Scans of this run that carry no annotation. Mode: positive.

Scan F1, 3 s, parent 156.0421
156.042:100 113.964:80 72.938:70 131.974:45 90.948:21 74.097:17 130.063:11 115.964:7 114.967:6 108.959:6 74.938:5 132.959:4 73.938:4 133.975:4 55.935:3 132.976:3 126.956:3 128.951:2

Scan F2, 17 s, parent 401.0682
245.050:100 185.029:19 263.061:15 257.027:12 143.019:12 246.053:11 173.030:10 161.030:10 239.017:9 155.019:9 248.896:8 197.029:8 257.051:7 365.092:7 227.040:7 250.895:6 215.040:6 228.864:6 275.060:5 114.893:5 112.896:5 305.072:4

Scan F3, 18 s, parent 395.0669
275.024:100 187.045:76 169.034:67 287.024:41 231.035:32 199.045:27 293.035:25 189.024:21 213.024:20 181.034:18 145.034:17 159.050:15 257.013:14 171.050:14 161.029:14 143.019:13 173.029:13 276.026:12 203.040:12 305.036:12 119.019:11 155.019:10

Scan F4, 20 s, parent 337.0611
217.019:100 235.030:41 229.019:35 145.035:28 173.029:26 157.034:18 247.030:16 155.019:15 171.014:14 231.071:13 189.024:11 218.021:11 199.009:8 127.024:6 201.024:6 185.029:6 163.045:5 183.014:5 175.045:5 275.061:5 131.019:4 119.019:4

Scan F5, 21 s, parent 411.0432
291.002:100 161.012:53 248.991:48 267.002:47 309.012:46 205.002:46 143.002:39 223.012:39 98.976:31 203.023:24 158.996:23 116.986:22 185.013:22 177.007:21 189.007:17 134.996:13 186.991:12 170.996:11 247.012:10 84.960:10 272.991:9 393.034:9

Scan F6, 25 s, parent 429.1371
429.137:100 267.083:16 205.047:10 136.062:5 118.857:3 159.926:3 238.301:3 370.204:3 368.284:3 97.866:3 84.121:3

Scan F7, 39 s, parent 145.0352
122.019:100 84.960:10 97.008:10 99.044:6 121.966:6 85.029:4 145.035:3 71.050:2 56.966:2 102.970:2

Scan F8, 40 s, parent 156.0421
113.964:100 156.042:70 72.938:64 131.974:56 90.948:26 111.044:25 115.964:15 74.097:11 130.063:11 108.959:9 133.975:7 132.976:7 114.965:5 56.966:5 137.023:4 73.938:4 74.938:4 132.959:4 93.034:3 112.047:3

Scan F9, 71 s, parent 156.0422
156.042:100 113.964:78 72.938:49 131.974:49 90.948:19 74.097:18 140.046:9 130.063:8 108.959:8 115.964:5 74.938:5 133.974:4 114.967:4 55.935:4 132.959:4 109.022:4 73.938:4 107.865:3 95.050:3

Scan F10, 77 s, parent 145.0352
122.019:100 84.960:15 97.008:8 99.044:6 121.967:5 117.070:4 145.035:4 102.971:4 117.034:3 85.029:2 104.008:2 127.039:2

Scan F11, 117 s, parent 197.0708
197.071:100 174.985:15 151.039:10 134.479:5 142.576:4 104.315:4 110.242:4 195.373:4 74.461:4 69.752:4 71.449:4 60.287:4 72.568:4 74.197:3

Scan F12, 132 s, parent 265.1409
177.055:100 265.138:36 145.029:17 187.153:7 119.049:7 164.971:7 89.108:6 56.919:5

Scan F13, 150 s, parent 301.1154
301.114:100 257.081:13 248.078:6 90.086:4 118.935:4 67.939:3 117.930:3 74.984:3

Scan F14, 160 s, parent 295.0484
149.012:100 167.023:45 257.033:37 295.050:33 239.023:30 56.966:18 131.001:15 213.042:10 177.037:8 98.921:8 71.983:8

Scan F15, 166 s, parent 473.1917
323.091:100 221.045:12 324.096:10 339.087:7 295.097:6 207.064:6 263.070:6 341.100:6 308.069:5 423.858:5

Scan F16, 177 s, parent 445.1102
445.108:100 283.057:11 265.812:6 317.311:6 214.204:5 59.036:5

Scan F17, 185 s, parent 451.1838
451.184:100 257.126:36 299.137:13 346.795:8 112.844:6 54.003:5

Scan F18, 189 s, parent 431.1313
206.055:100 431.129:40 207.061:12 181.051:7 332.987:6 400.809:5 197.034:5 186.810:5 217.045:5 191.030:5

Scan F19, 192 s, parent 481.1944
481.194:100 287.136:33 329.146:11 137.060:7 330.151:2 315.176:2 137.826:1 98.023:1

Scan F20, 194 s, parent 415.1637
245.069:100 263.080:72 415.164:32 227.059:25 246.073:5 268.085:4 264.083:3 286.096:3 281.089:2

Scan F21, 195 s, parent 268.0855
245.069:100 263.080:54 227.058:43 177.055:14 268.085:6 189.044:6 246.072:5 91.957:4 136.088:4

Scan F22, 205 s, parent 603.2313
287.137:100 603.230:23 177.055:16 140.068:15 451.183:15 169.989:8 367.914:7 96.125:7 321.369:7 572.162:7 94.974:6 91.008:6

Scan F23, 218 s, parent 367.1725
367.171:100 177.055:9 86.010:7

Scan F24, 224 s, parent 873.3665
463.183:100 433.174:21 464.188:11 463.246:6 801.801:5 466.413:5 257.876:4 77.105:3 104.003:3

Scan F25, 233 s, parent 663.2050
147.044:100 323.090:48 221.080:29 589.168:20 324.097:13 517.039:9 636.749:9 155.848:8 84.864:7 139.147:7

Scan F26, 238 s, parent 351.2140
351.214:100 291.065:11 177.054:11 308.067:10 323.091:6 145.028:6 292.067:5 262.886:5 219.859:5 102.133:5 196.909:5

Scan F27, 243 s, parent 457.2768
457.276:100 177.055:14 193.880:8 228.080:8 372.389:7 115.043:6 51.014:6 58.936:5

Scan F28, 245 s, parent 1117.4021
177.055:100 265.154:21 145.028:15 441.202:11 178.057:4 248.127:3 291.133:3

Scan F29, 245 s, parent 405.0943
405.092:100 331.080:28 390.069:10 247.802:8 176.167:7 356.145:6 190.056:6

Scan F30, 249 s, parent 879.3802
177.055:100 145.028:29 323.091:22 439.186:12 291.065:7 411.192:6 248.126:5 442.842:4 178.057:3 72.081:3 172.992:3

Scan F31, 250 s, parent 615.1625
331.080:100 177.054:18 161.060:17 329.065:16 316.060:10 451.156:9 193.086:8 178.062:8 145.029:7 309.758:6 332.083:6 54.013:4

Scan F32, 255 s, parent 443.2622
443.261:100 177.055:12 178.058:8 265.155:4 117.034:3 71.062:3 95.060:3

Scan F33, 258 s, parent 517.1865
147.044:100 177.055:18 178.057:12 353.138:10 119.049:7 321.110:6 148.048:5 145.028:4 261.091:3 323.091:3 178.044:3 215.034:3 464.528:3 107.049:3 201.953:3 240.032:3 96.890:3 237.993:3

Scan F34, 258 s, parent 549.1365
549.136:100 147.044:37 352.055:14 148.047:14 119.049:7 137.060:6 384.155:6 353.061:4 544.192:4 151.040:3 181.047:3 138.115:3

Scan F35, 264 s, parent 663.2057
147.044:100 351.086:15 119.049:11 308.069:8 400.112:7 487.346:6 448.908:6 275.073:5 341.231:5 165.855:4 392.120:4 487.418:4 297.273:4 57.965:4

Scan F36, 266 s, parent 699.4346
369.194:100 387.204:26 269.106:14 351.184:11 370.198:11 229.074:10 333.172:7 287.117:5 247.085:5

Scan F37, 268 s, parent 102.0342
56.966:100 97.008:37 79.018:37 88.024:30 74.097:17 60.958:15 84.960:9 59.061:9 60.045:7 78.997:5 58.066:5 74.061:5 61.040:4 70.013:3 74.976:2 97.029:2 60.987:2

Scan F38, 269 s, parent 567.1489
432.084:100 315.086:47 107.049:26 314.077:16 475.101:13 433.090:11 329.066:11 153.018:8 147.045:5 313.069:5 372.736:4 151.038:4 66.000:4 268.138:4 65.099:4 69.071:3

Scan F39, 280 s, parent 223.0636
223.063:100 199.996:28 176.981:24 148.047:15 207.033:10 91.058:9 147.044:9 209.009:8 205.158:7 57.952:7 57.982:6

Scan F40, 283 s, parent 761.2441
147.044:100 371.111:21 140.068:11 181.049:9 207.065:8 577.515:6 194.788:5 603.439:5 191.068:5 321.085:5 236.831:5

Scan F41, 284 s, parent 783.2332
205.047:100 413.122:18 147.044:16 437.123:12 230.053:10 206.051:9 221.081:9 578.155:7 495.356:7 57.086:5

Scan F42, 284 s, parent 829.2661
205.047:100 232.070:18 147.044:13 593.497:10 735.023:9 712.499:9 273.987:7 500.412:7 110.118:7 100.901:6 226.831:6 89.059:6 90.098:6 53.947:6 73.899:6 74.925:5

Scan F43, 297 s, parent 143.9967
122.019:100 84.960:65 88.024:29 79.018:26 102.971:15 120.024:14 121.966:12 97.008:11 120.981:8 56.965:5 134.012:4 116.002:3 60.958:2 70.013:2 104.009:2

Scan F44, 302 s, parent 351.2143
351.214:100 99.081:19 308.066:13 319.097:12 71.086:10 259.205:9 320.102:8 323.091:8 207.146:8 340.281:8 119.086:7 91.903:7 277.217:7 151.112:7 95.086:6 67.055:5 57.970:5

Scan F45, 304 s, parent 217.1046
217.104:100 157.026:16 156.057:8 157.907:7 65.947:6

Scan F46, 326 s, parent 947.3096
161.060:100 147.044:48 133.065:37 207.064:27 193.086:25 105.070:19 205.048:17 191.070:12 175.036:8 558.880:7 541.047:7 173.835:6

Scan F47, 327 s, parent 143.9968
122.019:100 84.960:85 79.018:56 88.024:51 102.970:20 121.966:20 120.024:11 56.965:11 97.008:11 120.981:10 70.013:8 134.012:6 97.029:5 60.958:3 140.029:3 116.002:3 62.930:3 111.039:2 117.070:2

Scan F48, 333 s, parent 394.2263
353.200:100 371.211:99 241.111:57 259.122:44 354.205:12 394.226:11 290.247:7 335.305:7 126.053:5 109.871:5 53.025:4

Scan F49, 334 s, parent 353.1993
241.111:100 353.200:92 259.121:91 321.110:11 132.987:7 335.188:7 191.071:6 56.965:6 230.142:6 159.994:6 261.088:5 119.086:5 75.978:5 57.940:5

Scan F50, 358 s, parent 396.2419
373.226:100 355.214:90 337.205:18 374.228:13 396.238:10 391.237:9 367.656:7 158.901:6 163.102:5

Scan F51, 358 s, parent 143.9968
84.960:100 122.019:99 79.018:92 88.024:88 121.966:34 102.971:21 56.966:18 120.981:13 70.013:9 134.013:9 97.008:8 120.024:7 97.029:6 81.015:5 62.930:5 60.958:4 120.965:4 116.002:3 143.997:3 90.020:3 99.044:3 111.040:3

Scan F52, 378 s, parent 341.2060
341.205:100 323.194:22 62.982:21 305.665:8 262.139:7

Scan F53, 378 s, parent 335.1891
335.189:100 317.178:35 56.965:10 114.852:6 215.021:5 94.992:4

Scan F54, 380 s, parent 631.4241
335.189:100 353.200:36 317.178:27 336.192:9 358.206:6 145.003:2 503.999:2

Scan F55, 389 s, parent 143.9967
79.018:100 88.024:87 84.960:52 122.019:27 121.966:19 56.966:14 102.971:12 70.013:10 97.029:9 120.981:6 134.013:4 90.020:3 97.008:3 120.965:3 89.022:2 120.024:2 91.028:2 81.015:2

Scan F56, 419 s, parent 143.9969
79.018:100 88.024:85 121.966:42 84.960:42 122.019:14 56.966:13 102.971:10 70.013:9 62.930:9 97.029:7 120.981:7 120.965:5 103.956:5 134.012:3 81.015:3 99.044:2 90.020:2

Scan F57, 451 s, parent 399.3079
399.309:100 311.297:7 218.844:7 324.916:6 214.220:6 123.946:6 93.074:6 69.893:4

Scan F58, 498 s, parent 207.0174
115.964:100 133.975:46 184.001:14 116.973:7 156.990:7 165.991:6 165.113:5 148.087:3 80.948:2 124.087:2

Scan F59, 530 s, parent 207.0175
115.964:100 133.975:59 184.001:16 156.991:9 165.113:8 165.991:7 116.972:4 124.087:4 148.087:4 166.098:3 142.976:2

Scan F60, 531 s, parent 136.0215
136.022:100 109.076:14 107.086:6 96.069:4

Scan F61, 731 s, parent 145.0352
122.019:100 121.966:16 84.960:12 97.008:9 145.035:4 102.971:3 62.930:3 99.044:2 140.030:2

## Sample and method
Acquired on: Q Exactive
Run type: blank
Method: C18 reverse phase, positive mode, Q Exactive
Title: ONR Primary - Stool and Plasma
